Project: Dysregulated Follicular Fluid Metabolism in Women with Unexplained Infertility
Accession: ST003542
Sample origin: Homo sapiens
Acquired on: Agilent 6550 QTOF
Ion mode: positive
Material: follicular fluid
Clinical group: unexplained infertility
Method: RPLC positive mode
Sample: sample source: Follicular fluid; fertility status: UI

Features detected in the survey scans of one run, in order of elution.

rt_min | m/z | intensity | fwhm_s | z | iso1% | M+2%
19.34 | 297.996 | 4.4e2 | 27 | - | - | -
19.40 | 119.549 | 1.2e3 | 112 | - | - | -
19.40 | 182.063 | 6.4e2 | 17 | - | - | -
19.40 | 161.010 | 5.3e2 | 17 | - | - | -
19.40 | 231.083 | 5.1e2 | 36 | - | - | -
19.40 | 101.026 | 5.0e2 | 28 | - | - | -
19.40 | 205.080 | 4.7e2 | 45 | - | - | -
19.40 | 196.065 | 4.3e2 | 20 | - | - | -
19.40 | 169.119 | 3.4e2 | 22 | - | - | -
19.40 | 285.055 | 3.0e2 | 14 | - | - | -
19.44 | 146.977 | 4.9e2 | 36 | - | - | -
19.44 | 190.043 | 4.1e2 | 17 | - | - | -
19.44 | 136.993 | 3.6e2 | 19 | - | - | -
19.44 | 313.270 | 3.0e2 | 17 | - | - | -
19.45 | 144.062 | 9.0e2 | 21 | - | - | -
19.45 | 171.056 | 6.4e2 | 103 | - | - | -
19.45 | 195.097 | 5.7e2 | 22 | - | - | -
19.45 | 206.098 | 4.3e2 | 72 | - | - | -
19.45 | 148.093 | 4.2e2 | 18 | - | - | -
19.45 | 120.028 | 4.2e2 | 43 | - | - | -
19.45 | 131.979 | 4.1e2 | 21 | - | - | -
19.45 | 131.997 | 4.0e2 | 14 | - | - | -
19.45 | 185.023 | 3.8e2 | 17 | - | - | -
19.45 | 212.016 | 3.1e2 | 15 | - | - | -
19.47 | 153.066 | 9.1e2 | 60 | - | - | -
19.47 | 240.080 | 7.1e2 | 37 | - | - | -
19.47 | 143.068 | 6.8e2 | 28 | - | - | -
19.47 | 267.079 | 4.4e2 | 24 | - | - | -
19.47 | 138.961 | 4.0e2 | 44 | - | - | -
19.54 | 166.082 | 4.8e2 | 19 | - | - | -
19.54 | 101.017 | 4.7e2 | 44 | - | - | -
19.54 | 243.104 | 4.5e2 | 22 | - | - | -
19.54 | 249.978 | 4.3e2 | 36 | - | - | -
19.54 | 175.144 | 4.1e2 | 24 | - | - | -
19.54 | 227.197 | 3.5e2 | 13 | - | - | -
19.54 | 280.258 | 3.3e2 | 35 | - | - | -
19.59 | 120.088 | 1.0e3 | 110 | - | - | -
19.59 | 135.011 | 5.7e2 | 133 | - | - | -
19.59 | 164.048 | 5.5e2 | 29 | - | - | -
19.59 | 145.033 | 4.9e2 | 18 | - | - | -
